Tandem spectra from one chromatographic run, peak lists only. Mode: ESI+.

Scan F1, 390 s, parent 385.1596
95.004, 22;
123.068, 100;
151.028, 30;
154.059, 87;
165.053, 72;
221.073, 22;
225.044, 96;
233.938, 33;
270.071, 67;
278.108, 61;
288.100, 35

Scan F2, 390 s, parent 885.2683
164.116, 20;
172.928, 16;
204.055, 18;
212.186, 16;
247.205, 15;
302.906, 11;
331.809, 13;
362.912, 13;
371.161, 100;
372.164, 27;
373.040, 23;
373.137, 15;
377.176, 19;
389.167, 15;
465.209, 13;
536.797, 13;
537.395, 62;
538.401, 16;
568.858, 13;
598.114, 16;
627.765, 11;
719.339, 11;
763.072, 13;
795.590, 19;
797.573, 12;
808.741, 13;
882.622, 17;
883.473, 13

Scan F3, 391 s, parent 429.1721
126.004, 37;
143.952, 39;
158.962, 35;
165.082, 15;
169.883, 7;
240.063, 38;
246.858, 30;
285.963, 44;
311.293, 100;
312.300, 36;
313.307, 21;
313.349, 21;
317.116, 54;
321.187, 33;
337.406, 18;
371.164, 27;
374.089, 9;
387.886, 40;
394.681, 38;
395.416, 14;
421.747, 31;
424.167, 21

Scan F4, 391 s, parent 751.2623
132.120, 32;
177.115, 37;
227.965, 44;
242.918, 39;
250.880, 32;
272.291, 41;
309.864, 32;
361.258, 41;
401.168, 64;
451.152, 36;
465.893, 30;
478.173, 32;
485.925, 32;
497.279, 38;
512.970, 37;
537.394, 77;
539.401, 62;
561.506, 38;
578.517, 31;
579.102, 32;
668.227, 31;
671.436, 36;
709.370, 100;
710.371, 70;
711.375, 42;
712.374, 38;
714.835, 31;
749.719, 32

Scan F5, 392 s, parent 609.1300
144.930, 48;
148.120, 70;
234.962, 64;
255.211, 55;
298.139, 58;
299.067, 59;
311.291, 56;
339.141, 55;
341.156, 58;
348.878, 49;
368.114, 74;
397.211, 55;
426.782, 49;
461.116, 49;
495.559, 52;
531.784, 88;
537.379, 94;
538.401, 62;
538.473, 58;
539.385, 56;
540.850, 100;
563.399, 54;
574.245, 64;
576.633, 49;
583.218, 94;
584.030, 93;
606.401, 59;
607.419, 51

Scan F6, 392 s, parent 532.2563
115.032, 45;
121.067, 31;
128.955, 30;
143.017, 100;
161.023, 26;
173.083, 29;
244.082, 23;
259.923, 39;
272.731, 27;
315.198, 29;
375.829, 4;
385.174, 38;
386.930, 17;
395.183, 25;
395.215, 45;
397.199, 21;
403.143, 34;
403.171, 29;
406.190, 28;
458.022, 23;
513.164, 26;
529.363, 23;
530.114, 24

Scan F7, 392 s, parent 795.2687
175.024, 40;
252.882, 68;
355.283, 48;
366.912, 58;
371.160, 24;
372.158, 76;
403.191, 36;
439.122, 43;
478.813, 45;
485.934, 15;
537.393, 100;
538.395, 21;
539.416, 29;
554.740, 20;
556.514, 40;
561.247, 28;
594.408, 39;
669.864, 65;
701.617, 23;
706.984, 30;
707.645, 23;
710.375, 20;
713.423, 28;
717.783, 10;
748.482, 45;
779.246, 41;
791.489, 49;
793.562, 25

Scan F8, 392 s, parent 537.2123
122.094, 54;
142.059, 46;
144.966, 39;
153.073, 48;
155.074, 46;
175.952, 37;
183.133, 44;
198.961, 51;
213.135, 43;
215.066, 39;
216.979, 48;
218.000, 44;
224.868, 43;
236.989, 38;
252.999, 68;
262.166, 40;
315.191, 37;
356.428, 53;
369.198, 100;
370.201, 44;
385.174, 44;
401.359, 41;
415.221, 49;
417.898, 38;
428.185, 39;
469.975, 69;
495.514, 40;
524.069, 37

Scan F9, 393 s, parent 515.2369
105.001, 15;
107.992, 12;
113.039, 6;
115.025, 36;
116.078, 8;
117.022, 10;
120.929, 9;
121.065, 5;
123.092, 7;
123.937, 10;
133.029, 21;
134.180, 4;
135.002, 7;
140.156, 8;
142.188, 7;
143.017, 100;
144.018, 15;
145.007, 4;
173.075, 9;
186.032, 6;
227.788, 6;
230.131, 8;
269.997, 7;
284.803, 8;
328.194, 7;
345.199, 11;
485.022, 5;
513.493, 4

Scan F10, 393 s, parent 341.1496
165.092, 73;
195.855, 73;
216.988, 100;
234.987, 70;
273.096, 82;
283.250, 59;
299.350, 95;
323.889, 84

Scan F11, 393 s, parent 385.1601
97.064, 86;
115.088, 78;
131.086, 63;
138.941, 59;
206.079, 20;
238.745, 82;
273.781, 63;
277.061, 76;
309.198, 65;
326.333, 67;
336.927, 67;
336.974, 67;
355.238, 76;
381.904, 100

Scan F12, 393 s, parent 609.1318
155.960, 69;
181.068, 88;
184.888, 63;
215.104, 76;
221.088, 100;
292.162, 82;
307.259, 69;
309.205, 65;
321.130, 86;
321.194, 80;
321.251, 96;
323.234, 69;
338.338, 92;
347.167, 90;
393.310, 76;
413.851, 84;
431.068, 71;
436.033, 69;
509.267, 61;
537.398, 73;
538.395, 69;
539.375, 78;
552.170, 63;
565.049, 73;
594.097, 63;
607.341, 63;
607.397, 63;
607.448, 92

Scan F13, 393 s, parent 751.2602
108.846, 35;
129.960, 28;
135.007, 34;
168.935, 28;
182.049, 31;
184.888, 29;
281.090, 29;
289.288, 38;
309.209, 32;
311.112, 27;
327.124, 35;
388.850, 26;
394.309, 28;
401.044, 27;
411.119, 29;
411.167, 29;
447.920, 28;
539.388, 27;
569.309, 26;
621.405, 27;
646.585, 27;
653.329, 30;
693.327, 30;
694.345, 27;
709.352, 100;
709.392, 62;
711.373, 99;
712.331, 59

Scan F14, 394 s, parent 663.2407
131.070, 72;
140.116, 76;
163.035, 72;
287.169, 72;
304.947, 70;
309.219, 76;
318.947, 70;
326.092, 70;
326.775, 76;
343.147, 96;
376.257, 74;
383.180, 84;
385.173, 80;
395.471, 92;
428.868, 92;
514.242, 76;
538.390, 70;
542.271, 72;
545.144, 78;
546.655, 92;
558.313, 78;
562.445, 70;
603.413, 100;
616.418, 72;
652.525, 86;
659.319, 74;
659.411, 72;
661.636, 94

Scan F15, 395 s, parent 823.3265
283.256, 8;
289.047, 7;
309.205, 14;
311.129, 7;
343.236, 8;
353.084, 11;
360.025, 9;
363.128, 7;
366.893, 8;
369.210, 8;
378.360, 7;
412.810, 7;
416.885, 8;
453.882, 8;
469.724, 9;
474.212, 10;
490.018, 8;
491.429, 9;
503.529, 9;
535.839, 9;
537.391, 100;
538.330, 10;
538.396, 44;
539.395, 10;
543.867, 10;
550.071, 8;
627.836, 7;
658.747, 8

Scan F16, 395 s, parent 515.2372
105.001, 40;
106.004, 12;
115.021, 31;
133.034, 32;
143.017, 100;
144.021, 11;
144.968, 5;
145.015, 13;
147.179, 4;
161.031, 12;
162.028, 7;
163.020, 12;
181.025, 12;
223.114, 3;
253.205, 8;
301.212, 10;
489.283, 11;
495.528, 7;
513.313, 9

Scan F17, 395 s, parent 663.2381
107.972, 52;
129.990, 70;
191.892, 52;
216.991, 56;
220.943, 63;
297.236, 71;
305.778, 68;
342.849, 54;
362.321, 59;
382.145, 75;
400.165, 62;
450.143, 51;
450.265, 100;
459.425, 62;
482.457, 92;
484.098, 94;
496.694, 60;
533.847, 51;
537.260, 73;
542.355, 54;
569.595, 57;
625.858, 71;
628.795, 76;
635.645, 62;
647.335, 62;
658.850, 54;
661.381, 62;
661.451, 92

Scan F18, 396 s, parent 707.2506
212.093, 35;
225.030, 31;
255.914, 36;
267.124, 53;
270.861, 23;
306.886, 33;
312.817, 28;
321.233, 50;
336.894, 28;
353.200, 42;
354.788, 46;
355.294, 28;
369.146, 28;
371.168, 24;
377.150, 41;
415.984, 41;
443.232, 36;
450.286, 40;
509.250, 34;
537.382, 100;
538.382, 22;
546.200, 18;
561.412, 26;
621.435, 34;
659.407, 21;
661.430, 21;
664.430, 35;
703.501, 35

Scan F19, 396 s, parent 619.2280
139.103, 39;
171.031, 31;
182.934, 40;
196.943, 30;
220.990, 40;
234.999, 43;
235.989, 31;
240.960, 100;
241.196, 45;
242.953, 60;
294.087, 37;
383.430, 46;
385.170, 30;
386.171, 43;
409.142, 54;
412.153, 36;
421.090, 39;
438.222, 34;
443.118, 33;
463.847, 31;
503.325, 31;
537.394, 98;
540.401, 32;
549.886, 42;
557.101, 31;
566.147, 32;
617.428, 35;
619.224, 31

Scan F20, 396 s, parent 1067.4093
158.954, 12;
264.926, 18;
314.008, 13;
316.358, 19;
326.995, 12;
330.883, 13;
346.907, 25;
353.163, 17;
372.158, 13;
410.820, 14;
444.192, 19;
465.404, 12;
475.865, 14;
512.236, 14;
532.165, 17;
537.388, 31;
538.398, 18;
550.212, 13;
551.419, 21;
552.736, 13;
553.212, 16;
553.288, 27;
553.363, 100;
553.686, 16;
554.381, 48;
555.391, 15;
847.220, 13;
847.347, 18

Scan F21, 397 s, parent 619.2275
107.968, 23;
128.953, 30;
135.006, 27;
161.134, 28;
193.971, 31;
202.939, 25;
216.976, 38;
240.960, 90;
242.958, 100;
257.237, 24;
265.097, 22;
274.885, 26;
305.162, 23;
329.240, 31;
334.094, 23;
374.160, 23;
397.282, 23;
409.134, 36;
410.158, 23;
437.230, 32;
438.005, 29;
522.143, 35;
537.382, 49;
558.148, 25;
578.339, 25;
579.324, 34;
596.101, 23;
617.397, 26

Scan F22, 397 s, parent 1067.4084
158.971, 14;
206.977, 13;
253.972, 15;
260.933, 13;
314.202, 13;
327.819, 18;
328.908, 13;
329.240, 15;
330.835, 15;
337.138, 13;
347.196, 13;
360.134, 13;
374.149, 12;
401.454, 19;
421.314, 11;
454.871, 13;
477.281, 13;
537.383, 19;
538.403, 11;
551.416, 15;
552.402, 14;
553.365, 100;
554.373, 18;
555.366, 24;
556.367, 12;
556.414, 17;
558.355, 14;
618.837, 11

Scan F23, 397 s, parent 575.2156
152.930, 72;
168.937, 81;
173.128, 74;
222.956, 69;
234.020, 65;
240.963, 60;
242.968, 76;
249.092, 79;
293.129, 55;
335.029, 76;
342.922, 69;
343.132, 69;
358.358, 71;
368.347, 71;
370.182, 79;
371.159, 59;
393.211, 76;
394.803, 53;
395.190, 64;
409.149, 78;
427.266, 72;
465.961, 59;
483.821, 57;
485.219, 65;
535.544, 91;
539.591, 55;
549.544, 100;
573.416, 79

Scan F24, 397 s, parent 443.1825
113.020, 56;
176.932, 83;
199.175, 48;
210.023, 64;
235.252, 41;
241.041, 48;
292.094, 52;
306.067, 65;
311.305, 78;
318.073, 100;
337.837, 8;
365.137, 81

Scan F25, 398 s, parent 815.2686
181.969, 14;
184.080, 21;
184.891, 22;
192.043, 15;
243.877, 27;
262.914, 19;
297.167, 24;
297.235, 18;
299.064, 16;
300.987, 19;
301.138, 40;
305.162, 18;
306.812, 22;
398.870, 21;
422.823, 17;
448.754, 21;
536.645, 26;
537.185, 20;
537.391, 100;
538.396, 23;
538.597, 22;
539.386, 29;
540.393, 17;
660.019, 17;
663.957, 20;
665.363, 16;
666.339, 23;
751.495, 16

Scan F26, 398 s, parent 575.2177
109.106, 49;
123.026, 33;
149.039, 29;
161.099, 35;
162.963, 33;
176.789, 37;
221.173, 35;
222.956, 29;
240.960, 52;
300.304, 32;
324.831, 32;
332.009, 33;
333.937, 36;
360.168, 36;
369.769, 48;
373.175, 47;
393.206, 100;
409.095, 40;
422.953, 41;
459.275, 40;
469.223, 35;
487.914, 30;
491.327, 34;
497.571, 36;
521.806, 29;
527.953, 35;
542.076, 29;
570.730, 36

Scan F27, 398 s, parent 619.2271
107.967, 39;
129.960, 40;
135.001, 52;
168.933, 95;
183.998, 42;
227.073, 39;
240.959, 100;
241.981, 38;
242.962, 70;
250.089, 46;
263.140, 65;
280.893, 57;
327.181, 42;
354.930, 40;
385.142, 38;
402.144, 42;
403.143, 47;
409.137, 71;
411.142, 71;
411.187, 40;
430.192, 45;
485.240, 45;
516.862, 38;
537.398, 58;
577.320, 46;
580.308, 38;
580.365, 58;
607.202, 42

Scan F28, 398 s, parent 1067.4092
147.010, 17;
226.950, 22;
243.942, 15;
303.690, 22;
313.178, 21;
338.949, 13;
387.121, 19;
391.027, 12;
411.215, 12;
447.894, 13;
460.149, 20;
501.521, 13;
506.356, 14;
513.759, 14;
537.398, 25;
538.422, 20;
539.133, 22;
551.144, 17;
551.417, 25;
552.412, 14;
553.369, 100;
554.358, 51;
555.377, 35;
556.371, 18;
674.196, 15;
706.786, 13;
719.051, 13;
740.151, 12

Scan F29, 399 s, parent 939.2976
233.917, 11;
245.034, 12;
270.245, 13;
277.793, 14;
282.082, 14;
295.084, 20;
311.112, 13;
329.244, 15;
335.849, 11;
347.229, 13;
354.161, 16;
365.193, 30;
372.168, 14;
380.958, 12;
385.181, 15;
386.185, 12;
421.251, 16;
425.213, 100;
426.217, 19;
427.159, 16;
537.388, 37;
538.364, 13;
538.402, 26;
539.374, 16;
539.398, 13;
605.178, 14;
627.327, 12;
658.782, 13

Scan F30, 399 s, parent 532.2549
115.018, 27;
140.958, 21;
143.017, 100;
144.021, 52;
144.961, 22;
145.004, 26;
154.103, 15;
184.096, 15;
185.882, 19;
235.004, 28;
240.072, 17;
247.111, 22;
252.218, 20;
282.834, 13;
286.077, 23;
321.957, 24;
349.194, 13;
355.226, 18;
372.353, 17;
385.173, 20;
405.171, 16;
419.355, 15;
465.965, 23;
486.122, 20;
493.164, 17;
513.326, 27;
527.976, 17;
528.465, 13

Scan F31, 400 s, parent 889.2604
107.970, 8;
135.004, 7;
162.017, 8;
267.969, 7;
271.185, 8;
311.849, 6;
316.255, 6;
329.013, 7;
362.378, 11;
363.147, 8;
369.210, 8;
371.165, 7;
372.157, 15;
373.129, 7;
373.162, 15;
373.271, 8;
375.198, 11;
376.324, 7;
377.003, 7;
377.159, 9;
427.196, 6;
432.399, 6;
521.293, 6;
531.264, 6;
537.390, 100;
538.394, 26;
539.404, 27;
564.892, 6

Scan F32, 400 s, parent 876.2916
107.970, 14;
158.964, 19;
189.127, 16;
212.116, 15;
220.156, 18;
226.952, 17;
266.902, 13;
294.896, 14;
294.934, 17;
359.149, 14;
361.178, 100;
361.268, 16;
361.325, 15;
363.179, 16;
363.219, 15;
363.257, 24;
446.043, 17;
472.852, 14;
514.774, 14;
525.121, 15;
537.389, 53;
538.400, 27;
538.851, 15;
539.318, 15;
539.396, 24;
540.384, 26;
629.992, 17;
700.204, 18

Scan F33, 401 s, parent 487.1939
115.851, 68;
131.964, 54;
194.970, 33;
201.075, 81;
228.127, 54;
237.885, 68;
242.028, 46;
244.085, 91;
270.223, 100;
283.032, 63;
305.144, 76;
316.021, 68;
322.040, 72;
327.726, 81;
334.112, 50;
363.375, 74;
375.085, 52;
381.472, 48;
399.320, 41;
419.172, 50;
422.029, 48;
434.737, 68;
440.361, 72;
449.176, 61;
459.036, 87;
468.418, 80;
482.880, 44;
485.407, 74

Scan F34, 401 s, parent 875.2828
190.126, 26;
225.032, 13;
274.064, 15;
325.022, 19;
326.717, 14;
355.290, 18;
357.146, 26;
361.178, 50;
362.185, 22;
363.227, 14;
365.139, 14;
372.161, 13;
385.185, 17;
457.238, 14;
475.344, 20;
478.299, 17;
485.806, 17;
504.955, 14;
507.808, 13;
510.165, 14;
519.876, 14;
521.057, 14;
521.316, 16;
537.391, 100;
538.401, 32;
539.399, 40;
587.865, 16;
672.070, 13

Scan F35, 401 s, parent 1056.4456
537.393, 88;
538.398, 100;
539.397, 33;
540.396, 7;
541.397, 3

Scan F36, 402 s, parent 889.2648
175.031, 26;
213.051, 25;
217.105, 22;
287.881, 20;
309.993, 24;
311.168, 25;
335.897, 20;
359.878, 17;
371.150, 18;
372.140, 25;
372.168, 18;
374.297, 25;
375.291, 21;
376.234, 19;
376.321, 21;
379.162, 20;
379.267, 19;
383.839, 19;
430.828, 18;
443.042, 20;
464.995, 22;
496.729, 21;
537.107, 31;
537.291, 19;
537.394, 100;
538.396, 73;
553.353, 25;
562.388, 19

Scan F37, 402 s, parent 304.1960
157.088, 63;
164.954, 65;
212.232, 100;
236.983, 98;
275.159, 59

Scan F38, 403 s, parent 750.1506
170.181, 24;
226.959, 25;
235.014, 28;
236.166, 24;
240.958, 52;
255.207, 23;
267.068, 23;
267.296, 22;
274.816, 28;
281.237, 33;
385.166, 24;
392.166, 23;
406.856, 24;
410.130, 23;
435.219, 25;
489.203, 25;
537.365, 44;
539.374, 26;
543.709, 23;
568.223, 28;
636.965, 24;
655.341, 27;
668.767, 25;
679.302, 39;
709.373, 100;
709.711, 25;
710.388, 33;
711.414, 39

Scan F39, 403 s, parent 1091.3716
226.956, 25;
240.957, 43;
242.955, 21;
242.980, 24;
256.956, 27;
399.400, 20;
409.146, 28;
410.154, 25;
411.126, 27;
431.841, 25;
439.122, 23;
462.279, 20;
479.214, 19;
490.106, 22;
519.305, 20;
526.322, 29;
530.870, 24;
535.406, 26;
537.390, 35;
574.526, 19;
577.182, 20;
577.333, 100;
578.330, 50;
579.328, 69;
579.383, 21;
580.217, 27;
580.265, 23;
682.080, 24

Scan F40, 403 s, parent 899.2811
105.045, 27;
194.107, 16;
216.923, 18;
247.891, 17;
265.967, 14;
297.332, 21;
320.103, 19;
343.203, 16;
369.869, 18;
376.157, 15;
385.175, 100;
386.178, 70;
387.129, 14;
388.239, 16;
388.283, 19;
389.237, 19;
390.264, 15;
398.362, 18;
439.155, 17;
469.151, 19;
537.392, 37;
538.406, 21;
539.391, 16;
602.778, 21;
609.078, 19;
704.002, 15;
719.340, 16;
739.394, 19

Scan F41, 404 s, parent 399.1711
129.987, 58;
162.948, 100;
176.094, 47;
283.250, 53;
350.270, 63;
392.090, 44;
396.921, 39

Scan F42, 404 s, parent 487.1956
207.796, 68;
211.123, 70;
230.185, 100;
231.128, 64;
312.944, 11;
313.084, 47;
320.363, 30;
321.897, 62;
339.323, 81;
364.191, 68;
417.222, 83;
420.171, 83;
420.330, 34;
431.808, 34;
439.509, 51;
478.025, 49;
485.381, 43;
485.451, 70

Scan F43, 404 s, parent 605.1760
106.967, 12;
128.955, 56;
141.147, 44;
191.104, 46;
200.861, 48;
216.982, 42;
285.004, 39;
371.186, 37;
388.234, 38;
389.258, 24;
414.094, 31;
471.148, 57;
528.996, 18;
537.384, 100;
538.172, 13;
538.302, 61;
538.388, 80;
538.435, 70;
539.386, 59;
539.443, 46;
540.335, 20;
603.134, 36;
603.419, 81

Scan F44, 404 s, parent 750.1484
147.116, 22;
173.135, 28;
191.933, 23;
235.124, 23;
236.092, 30;
236.172, 19;
249.013, 21;
303.163, 32;
327.815, 20;
329.110, 28;
359.146, 27;
385.178, 19;
386.186, 19;
387.203, 30;
523.185, 21;
524.447, 26;
530.036, 24;
537.391, 25;
654.295, 23;
681.295, 26;
693.341, 45;
694.360, 28;
696.312, 20;
709.378, 100;
709.525, 20;
710.362, 45;
711.377, 32;
711.451, 19

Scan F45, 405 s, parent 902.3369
166.134, 12;
176.105, 21;
177.110, 11;
194.120, 10;
203.938, 11;
204.049, 17;
243.874, 13;
257.974, 12;
272.879, 10;
276.120, 31;
304.849, 12;
325.388, 12;
330.969, 12;
377.196, 13;
385.178, 44;
386.147, 11;
386.184, 20;
388.243, 100;
389.250, 23;
390.262, 16;
404.185, 13;
409.167, 11;
426.197, 13;
435.189, 11;
537.392, 62;
538.394, 19;
539.386, 17;
650.026, 12

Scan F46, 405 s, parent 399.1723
94.948, 36;
107.074, 43;
118.967, 45;
144.961, 65;
146.995, 28;
148.119, 29;
154.059, 53;
163.101, 65;
170.844, 33;
217.111, 36;
239.086, 13;
244.138, 41;
247.765, 7;
270.029, 61;
273.872, 43;
283.259, 100;
296.289, 35;
310.308, 37;
314.794, 39;
315.236, 25;
352.915, 39;
357.145, 31;
376.794, 43;
378.161, 13

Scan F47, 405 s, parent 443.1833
158.976, 62;
175.055, 62;
201.937, 64;
203.035, 79;
250.164, 72;
312.324, 17;
313.148, 45;
313.214, 53;
343.099, 83;
352.983, 40;
373.971, 43;
375.354, 25;
377.030, 34;
385.197, 100;
441.255, 40;
441.322, 70

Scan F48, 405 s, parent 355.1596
113.062, 50;
143.007, 100;
197.971, 85;
353.347, 72

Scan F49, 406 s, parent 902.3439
148.110, 22;
151.011, 17;
161.091, 23;
191.063, 19;
212.125, 19;
237.179, 22;
249.975, 18;
276.132, 31;
304.155, 16;
304.304, 18;
315.381, 19;
333.268, 18;
349.145, 20;
371.163, 17;
385.118, 17;
385.176, 80;
386.187, 35;
387.150, 23;
387.180, 32;
388.244, 100;
389.199, 17;
389.253, 22;
393.171, 19;
499.544, 17;
535.055, 21;
537.394, 70;
538.392, 31;
539.369, 27

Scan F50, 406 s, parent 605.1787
107.972, 35;
144.080, 20;
163.134, 31;
189.169, 12;
204.966, 24;
235.163, 16;
282.276, 22;
288.185, 26;
315.183, 20;
337.156, 24;
344.856, 28;
361.159, 22;
375.227, 23;
385.177, 23;
401.147, 17;
434.351, 28;
451.718, 16;
467.018, 16;
490.295, 28;
505.290, 31;
537.392, 100;
537.461, 16;
537.872, 17;
538.392, 19;
539.410, 32;
540.406, 22;
558.387, 28;
603.372, 20

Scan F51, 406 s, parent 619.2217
147.962, 49;
149.112, 33;
153.055, 34;
170.942, 41;
196.956, 41;
216.996, 42;
219.004, 50;
224.060, 33;
240.957, 92;
241.010, 62;
242.955, 41;
243.957, 44;
261.026, 46;
275.049, 38;
344.800, 53;
358.659, 35;
380.865, 44;
385.168, 42;
401.163, 47;
403.115, 36;
409.148, 39;
455.113, 37;
537.392, 100;
577.272, 42;
577.327, 76;
579.323, 93;
607.791, 50;
617.382, 36

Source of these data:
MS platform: maXis
Sample: material: natural product library compound MLS000517276; method: Bruker maXis qTOF, positive ESI, C18 reversed phase LC-MS/MS; run type: standard
Title: NIH Natural Products Library
MassIVE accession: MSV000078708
